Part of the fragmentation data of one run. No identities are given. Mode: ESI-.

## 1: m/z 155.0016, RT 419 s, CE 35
| mass/charge | I |
| ----- | ----- |
| 59.014 | 1.000 |
| 76.970 | 0.023 |

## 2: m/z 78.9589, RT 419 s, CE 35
| mass/charge | I |
| ----- | ----- |
| 60.197 | 0.371 |
| 60.244 | 0.368 |
| 62.800 | 0.398 |
| 63.405 | 0.363 |
| 65.786 | 0.347 |
| 69.754 | 0.342 |
| 78.959 | 1.000 |

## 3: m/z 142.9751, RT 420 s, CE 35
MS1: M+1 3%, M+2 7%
| mass/charge | I |
| ----- | ----- |
| 59.014 | 1.000 |

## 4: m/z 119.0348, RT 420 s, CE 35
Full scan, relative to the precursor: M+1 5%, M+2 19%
| mass/charge | I |
| ----- | ----- |
| 59.014 | 1.000 |

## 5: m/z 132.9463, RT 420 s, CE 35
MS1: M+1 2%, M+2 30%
| mass/charge | I |
| ----- | ----- |
| 59.014 | 1.000 |
| 65.159 | 0.046 |
| 88.574 | 0.048 |
| 89.191 | 0.057 |
| 89.691 | 0.056 |
| 110.542 | 0.052 |
| 114.640 | 0.052 |
| 117.912 | 0.052 |

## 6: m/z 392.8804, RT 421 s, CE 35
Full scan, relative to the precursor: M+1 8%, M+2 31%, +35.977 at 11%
| mass/charge | I |
| ----- | ----- |
| 59.014 | 1.000 |
| 96.969 | 0.036 |
| 156.990 | 0.310 |
| 177.066 | 0.021 |
| 233.233 | 0.020 |
| 294.901 | 0.021 |

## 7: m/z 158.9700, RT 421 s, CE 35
| mass/charge | I |
| ----- | ----- |
| 59.014 | 1.000 |
| 60.017 | 0.037 |
| 61.018 | 0.054 |

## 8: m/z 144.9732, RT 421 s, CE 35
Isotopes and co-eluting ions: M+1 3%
| mass/charge | I |
| ----- | ----- |
| 59.014 | 1.000 |
| 60.017 | 0.028 |
| 61.018 | 0.040 |
| 90.084 | 0.020 |
| 100.981 | 0.022 |

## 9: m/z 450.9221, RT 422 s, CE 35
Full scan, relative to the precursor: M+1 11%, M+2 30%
| mass/charge | I |
| ----- | ----- |
| 59.014 | 0.985 |
| 156.990 | 1.000 |

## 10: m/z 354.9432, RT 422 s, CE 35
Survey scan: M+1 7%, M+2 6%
| mass/charge | I |
| ----- | ----- |
| 59.014 | 1.000 |
| 60.993 | 0.021 |
| 114.980 | 0.060 |
| 156.990 | 0.291 |
| 158.988 | 0.061 |

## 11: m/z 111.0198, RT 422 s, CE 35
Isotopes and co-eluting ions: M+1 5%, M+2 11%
| mass/charge | I |
| ----- | ----- |
| 52.012 | 0.457 |
| 52.648 | 0.508 |
| 58.789 | 0.487 |
| 62.635 | 0.635 |
| 67.128 | 0.426 |
| 71.907 | 0.530 |
| 111.020 | 1.000 |

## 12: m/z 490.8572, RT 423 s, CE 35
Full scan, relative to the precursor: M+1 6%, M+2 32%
| mass/charge | I |
| ----- | ----- |
| 59.013 | 1.000 |
| 76.080 | 0.021 |
| 156.990 | 0.781 |
| 237.241 | 0.025 |
| 294.903 | 0.414 |
| 379.694 | 0.025 |
| 421.319 | 0.024 |

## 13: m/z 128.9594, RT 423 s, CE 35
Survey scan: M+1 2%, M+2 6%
| mass/charge | I |
| ----- | ----- |
| 56.451 | 0.977 |
| 60.856 | 0.889 |
| 62.361 | 0.837 |
| 63.678 | 0.900 |
| 81.724 | 0.806 |
| 94.677 | 0.839 |
| 95.046 | 0.759 |
| 99.666 | 1.000 |
| 121.881 | 0.828 |
| 124.568 | 0.845 |

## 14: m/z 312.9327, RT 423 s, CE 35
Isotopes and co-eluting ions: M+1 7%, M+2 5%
| mass/charge | I |
| ----- | ----- |
| 59.014 | 1.000 |
| 111.062 | 0.024 |
| 124.150 | 0.032 |
| 130.111 | 0.024 |
| 156.990 | 0.091 |
| 158.988 | 0.040 |
| 160.038 | 0.023 |
| 253.217 | 0.049 |

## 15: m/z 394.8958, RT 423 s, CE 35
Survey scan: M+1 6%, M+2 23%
| mass/charge | I |
| ----- | ----- |
| 58.960 | 0.028 |
| 59.014 | 1.000 |
| 81.025 | 0.025 |
| 95.066 | 0.024 |
| 109.872 | 0.024 |
| 142.975 | 0.232 |
| 156.990 | 0.363 |
| 158.988 | 0.035 |
| 209.988 | 0.022 |
| 252.892 | 0.043 |

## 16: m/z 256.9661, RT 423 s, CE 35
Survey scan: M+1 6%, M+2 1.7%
| mass/charge | I |
| ----- | ----- |
| 59.014 | 1.000 |
| 61.018 | 0.026 |
| 156.990 | 0.029 |
| 158.989 | 0.024 |

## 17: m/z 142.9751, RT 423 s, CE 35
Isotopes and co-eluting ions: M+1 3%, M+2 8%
| mass/charge | I |
| ----- | ----- |
| 59.014 | 1.000 |

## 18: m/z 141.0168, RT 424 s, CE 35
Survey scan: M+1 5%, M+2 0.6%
| mass/charge | I |
| ----- | ----- |
| 59.014 | 1.000 |

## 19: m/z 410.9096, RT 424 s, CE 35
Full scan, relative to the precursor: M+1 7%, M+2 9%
| mass/charge | I |
| ----- | ----- |
| 59.014 | 1.000 |
| 66.973 | 0.028 |
| 92.898 | 0.026 |
| 96.081 | 0.029 |
| 156.990 | 0.555 |
| 158.988 | 0.200 |
| 245.087 | 0.034 |
| 340.934 | 0.036 |
| 373.897 | 0.030 |

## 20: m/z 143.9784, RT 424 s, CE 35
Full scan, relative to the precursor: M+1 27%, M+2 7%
| mass/charge | I |
| ----- | ----- |
| 59.014 | 1.000 |
| 60.017 | 0.227 |

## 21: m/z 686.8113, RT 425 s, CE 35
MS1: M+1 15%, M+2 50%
| mass/charge | I |
| ----- | ----- |
| 59.014 | 0.688 |
| 156.990 | 0.797 |
| 294.903 | 0.386 |
| 392.880 | 1.000 |
| 490.856 | 0.077 |

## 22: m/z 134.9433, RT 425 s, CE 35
| mass/charge | I |
| ----- | ----- |
| 50.988 | 0.109 |
| 59.014 | 1.000 |
| 64.042 | 0.112 |
| 83.999 | 0.116 |
| 131.021 | 0.104 |

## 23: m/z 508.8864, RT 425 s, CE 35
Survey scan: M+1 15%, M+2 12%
| mass/charge | I |
| ----- | ----- |
| 58.022 | 0.044 |
| 59.014 | 0.979 |
| 63.960 | 0.044 |
| 91.034 | 0.051 |
| 156.990 | 1.000 |
| 158.988 | 0.183 |
| 187.931 | 0.044 |
| 311.865 | 0.055 |
| 422.286 | 0.047 |

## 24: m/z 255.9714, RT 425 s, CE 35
| mass/charge | I |
| ----- | ----- |
| 59.014 | 1.000 |
| 60.017 | 0.247 |
| 156.990 | 0.032 |
| 157.994 | 0.021 |

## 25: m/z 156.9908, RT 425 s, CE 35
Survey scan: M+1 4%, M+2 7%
| mass/charge | I |
| ----- | ----- |
| 59.014 | 1.000 |

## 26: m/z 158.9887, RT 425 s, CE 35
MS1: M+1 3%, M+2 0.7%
| mass/charge | I |
| ----- | ----- |
| 59.014 | 1.000 |
| 60.017 | 0.030 |
| 61.018 | 0.053 |

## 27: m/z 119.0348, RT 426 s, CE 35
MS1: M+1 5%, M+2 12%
| mass/charge | I |
| ----- | ----- |
| 59.014 | 1.000 |

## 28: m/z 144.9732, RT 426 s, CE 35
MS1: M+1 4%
| mass/charge | I |
| ----- | ----- |
| 59.014 | 1.000 |
| 60.017 | 0.020 |
| 61.018 | 0.060 |

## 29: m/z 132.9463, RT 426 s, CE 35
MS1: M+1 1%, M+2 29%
| mass/charge | I |
| ----- | ----- |
| 59.014 | 1.000 |
| 85.884 | 0.045 |
| 89.219 | 0.056 |
| 104.102 | 0.046 |
| 110.742 | 0.043 |

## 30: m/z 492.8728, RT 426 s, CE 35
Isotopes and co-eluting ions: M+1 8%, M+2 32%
| mass/charge | I |
| ----- | ----- |
| 59.014 | 1.000 |
| 116.972 | 0.033 |
| 140.159 | 0.028 |
| 141.017 | 0.218 |
| 142.975 | 0.231 |
| 143.136 | 0.028 |
| 156.990 | 0.704 |
| 157.993 | 0.030 |
| 158.988 | 0.104 |
| 177.078 | 0.028 |
| 252.892 | 0.050 |
| 294.903 | 0.140 |
| 296.901 | 0.092 |
| 350.869 | 0.035 |

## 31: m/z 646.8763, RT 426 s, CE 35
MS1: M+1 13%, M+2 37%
| mass/charge | I |
| ----- | ----- |
| 59.014 | 0.462 |
| 156.990 | 1.000 |
| 254.968 | 0.118 |
| 352.944 | 0.095 |

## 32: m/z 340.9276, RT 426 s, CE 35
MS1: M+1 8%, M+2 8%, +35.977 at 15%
| mass/charge | I |
| ----- | ----- |
| 59.014 | 1.000 |
| 60.993 | 0.026 |
| 61.018 | 0.023 |
| 100.964 | 0.025 |
| 114.980 | 0.026 |
| 141.016 | 0.095 |
| 142.975 | 0.304 |
| 144.973 | 0.074 |
| 156.990 | 0.139 |
| 158.988 | 0.048 |

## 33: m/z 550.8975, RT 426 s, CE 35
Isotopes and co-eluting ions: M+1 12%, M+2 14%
| mass/charge | I |
| ----- | ----- |
| 59.014 | 0.636 |
| 156.990 | 1.000 |
| 157.994 | 0.030 |
| 158.988 | 0.068 |
| 254.967 | 0.053 |
| 310.934 | 0.031 |

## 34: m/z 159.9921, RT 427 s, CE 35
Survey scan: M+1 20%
| mass/charge | I |
| ----- | ----- |
| 59.014 | 1.000 |
| 60.017 | 0.315 |
| 61.018 | 0.057 |
| 61.988 | 0.076 |

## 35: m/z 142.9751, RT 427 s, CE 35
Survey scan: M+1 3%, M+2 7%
| mass/charge | I |
| ----- | ----- |
| 59.014 | 1.000 |
| 60.017 | 0.050 |
| 61.018 | 0.041 |

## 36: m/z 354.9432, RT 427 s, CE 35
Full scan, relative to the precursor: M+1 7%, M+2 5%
| mass/charge | I |
| ----- | ----- |
| 59.014 | 1.000 |
| 114.980 | 0.043 |
| 156.990 | 0.314 |
| 158.988 | 0.067 |

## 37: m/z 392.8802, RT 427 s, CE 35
| mass/charge | I |
| ----- | ----- |
| 59.014 | 1.000 |
| 99.006 | 0.055 |
| 127.001 | 0.023 |
| 141.016 | 0.502 |
| 156.990 | 0.352 |

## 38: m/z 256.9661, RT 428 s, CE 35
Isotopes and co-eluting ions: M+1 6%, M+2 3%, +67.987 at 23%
| mass/charge | I |
| ----- | ----- |
| 59.014 | 1.000 |
| 61.018 | 0.024 |
| 156.990 | 0.024 |
| 158.988 | 0.021 |

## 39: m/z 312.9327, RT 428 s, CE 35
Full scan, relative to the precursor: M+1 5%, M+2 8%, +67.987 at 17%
| mass/charge | I |
| ----- | ----- |
| 59.013 | 1.000 |
| 78.882 | 0.064 |
| 116.972 | 0.726 |
| 148.003 | 0.070 |
| 245.110 | 0.080 |
| 253.217 | 0.166 |
| 306.900 | 0.070 |

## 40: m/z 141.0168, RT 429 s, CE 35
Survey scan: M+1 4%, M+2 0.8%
| mass/charge | I |
| ----- | ----- |
| 59.014 | 1.000 |

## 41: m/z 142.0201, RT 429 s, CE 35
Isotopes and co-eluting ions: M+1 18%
| mass/charge | I |
| ----- | ----- |
| 59.014 | 1.000 |
| 60.017 | 0.207 |

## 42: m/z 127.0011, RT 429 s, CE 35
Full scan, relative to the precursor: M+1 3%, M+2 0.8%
| mass/charge | I |
| ----- | ----- |
| 59.014 | 1.000 |

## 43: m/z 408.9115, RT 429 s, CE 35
| mass/charge | I |
| ----- | ----- |
| 59.013 | 1.000 |
| 68.920 | 0.727 |
| 301.208 | 0.681 |
| 400.263 | 0.708 |

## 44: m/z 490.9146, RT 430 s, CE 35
| mass/charge | I |
| ----- | ----- |
| 59.013 | 0.770 |
| 79.971 | 0.298 |
| 86.888 | 0.285 |
| 87.109 | 0.268 |
| 127.001 | 0.397 |
| 141.016 | 1.000 |
| 174.990 | 0.272 |
| 210.928 | 0.328 |
| 220.998 | 0.284 |
| 246.981 | 0.308 |
| 457.687 | 0.286 |

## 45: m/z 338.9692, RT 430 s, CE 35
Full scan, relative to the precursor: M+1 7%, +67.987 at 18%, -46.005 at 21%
| mass/charge | I |
| ----- | ----- |
| 59.014 | 1.000 |
| 92.928 | 0.038 |
| 102.912 | 0.033 |
| 118.969 | 0.046 |
| 128.136 | 0.033 |
| 128.836 | 0.033 |
| 141.017 | 0.519 |
| 156.990 | 0.058 |
| 184.926 | 0.039 |
| 213.901 | 0.050 |
| 215.984 | 0.033 |
| 224.018 | 0.034 |
| 314.212 | 0.033 |

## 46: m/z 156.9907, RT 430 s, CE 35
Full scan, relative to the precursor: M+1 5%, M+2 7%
| mass/charge | I |
| ----- | ----- |
| 59.014 | 1.000 |

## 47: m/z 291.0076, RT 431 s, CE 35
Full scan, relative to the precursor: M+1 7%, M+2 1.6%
| mass/charge | I |
| ----- | ----- |
| 59.014 | 1.000 |
| 127.001 | 0.731 |
| 141.016 | 0.350 |

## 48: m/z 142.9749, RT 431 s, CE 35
| mass/charge | I |
| ----- | ----- |
| 59.014 | 1.000 |
| 60.017 | 0.380 |
| 61.018 | 0.292 |
| 99.006 | 0.041 |

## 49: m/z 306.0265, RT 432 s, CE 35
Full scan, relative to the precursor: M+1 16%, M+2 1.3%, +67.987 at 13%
| mass/charge | I |
| ----- | ----- |
| 59.014 | 1.000 |
| 60.017 | 0.203 |
| 141.016 | 0.470 |
| 142.020 | 0.253 |

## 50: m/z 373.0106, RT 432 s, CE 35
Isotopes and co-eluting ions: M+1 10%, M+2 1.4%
| mass/charge | I |
| ----- | ----- |
| 59.014 | 0.646 |
| 127.001 | 1.000 |
| 141.017 | 0.775 |
| 209.004 | 0.042 |

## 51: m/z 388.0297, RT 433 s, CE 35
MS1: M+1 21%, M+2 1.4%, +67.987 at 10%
| mass/charge | I |
| ----- | ----- |
| 59.014 | 0.691 |
| 60.017 | 0.104 |
| 127.001 | 0.021 |
| 141.017 | 1.000 |
| 142.020 | 0.355 |
| 143.021 | 0.023 |
| 223.020 | 0.030 |
| 224.023 | 0.021 |

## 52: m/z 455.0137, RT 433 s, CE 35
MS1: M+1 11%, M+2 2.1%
| mass/charge | I |
| ----- | ----- |
| 59.014 | 0.479 |
| 127.001 | 0.995 |
| 141.016 | 1.000 |
| 209.004 | 0.132 |
| 223.020 | 0.079 |
| 291.007 | 0.064 |
| 305.022 | 0.022 |

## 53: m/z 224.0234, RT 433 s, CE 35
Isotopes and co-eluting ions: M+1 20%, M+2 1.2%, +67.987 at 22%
| mass/charge | I |
| ----- | ----- |
| 59.014 | 1.000 |
| 60.017 | 0.340 |
| 141.016 | 0.104 |
| 142.020 | 0.117 |

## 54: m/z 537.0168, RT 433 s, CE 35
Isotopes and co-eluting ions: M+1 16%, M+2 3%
| mass/charge | I |
| ----- | ----- |
| 59.014 | 0.290 |
| 127.001 | 0.769 |
| 141.016 | 1.000 |
| 209.004 | 0.143 |
| 223.020 | 0.132 |
| 291.007 | 0.206 |
| 305.023 | 0.100 |
| 373.010 | 0.026 |

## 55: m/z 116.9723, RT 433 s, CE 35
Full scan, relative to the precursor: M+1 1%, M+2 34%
| mass/charge | I |
| ----- | ----- |
| 50.989 | 0.047 |
| 59.013 | 1.000 |
| 73.029 | 0.227 |
| 112.958 | 0.053 |

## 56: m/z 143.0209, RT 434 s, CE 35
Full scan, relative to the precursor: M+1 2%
| mass/charge | I |
| ----- | ----- |
| 59.014 | 1.000 |
| 60.017 | 0.209 |
| 60.993 | 0.026 |
| 61.018 | 0.386 |
| 99.006 | 0.054 |

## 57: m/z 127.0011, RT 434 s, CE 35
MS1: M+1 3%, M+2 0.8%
| mass/charge | I |
| ----- | ----- |
| 59.014 | 1.000 |

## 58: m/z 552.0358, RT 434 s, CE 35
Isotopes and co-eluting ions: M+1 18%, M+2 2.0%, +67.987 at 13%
| mass/charge | I |
| ----- | ----- |
| 59.014 | 0.270 |
| 60.017 | 0.028 |
| 141.016 | 1.000 |
| 142.020 | 0.227 |
| 223.020 | 0.136 |
| 224.023 | 0.060 |
| 246.981 | 0.073 |
| 305.023 | 0.105 |
| 306.026 | 0.079 |
| 328.984 | 0.060 |
| 410.987 | 0.022 |

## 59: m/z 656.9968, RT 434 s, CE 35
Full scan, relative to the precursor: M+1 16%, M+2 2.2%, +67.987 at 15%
| mass/charge | I |
| ----- | ----- |
| 59.014 | 0.209 |
| 141.016 | 0.619 |
| 164.978 | 0.030 |
| 246.981 | 1.000 |
| 270.942 | 0.072 |
| 328.984 | 0.696 |
| 352.945 | 0.078 |
| 410.987 | 0.506 |
| 434.948 | 0.051 |
| 492.990 | 0.024 |

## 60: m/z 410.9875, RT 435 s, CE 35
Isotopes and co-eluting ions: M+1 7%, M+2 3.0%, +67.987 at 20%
| mass/charge | I |
| ----- | ----- |
| 59.014 | 0.434 |
| 141.016 | 0.638 |
| 164.978 | 0.040 |
| 182.988 | 0.028 |
| 246.981 | 1.000 |
| 247.984 | 0.020 |
| 328.984 | 0.140 |

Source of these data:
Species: Vibrio cholerae
MS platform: Thermo Fusion Orbitrap
Study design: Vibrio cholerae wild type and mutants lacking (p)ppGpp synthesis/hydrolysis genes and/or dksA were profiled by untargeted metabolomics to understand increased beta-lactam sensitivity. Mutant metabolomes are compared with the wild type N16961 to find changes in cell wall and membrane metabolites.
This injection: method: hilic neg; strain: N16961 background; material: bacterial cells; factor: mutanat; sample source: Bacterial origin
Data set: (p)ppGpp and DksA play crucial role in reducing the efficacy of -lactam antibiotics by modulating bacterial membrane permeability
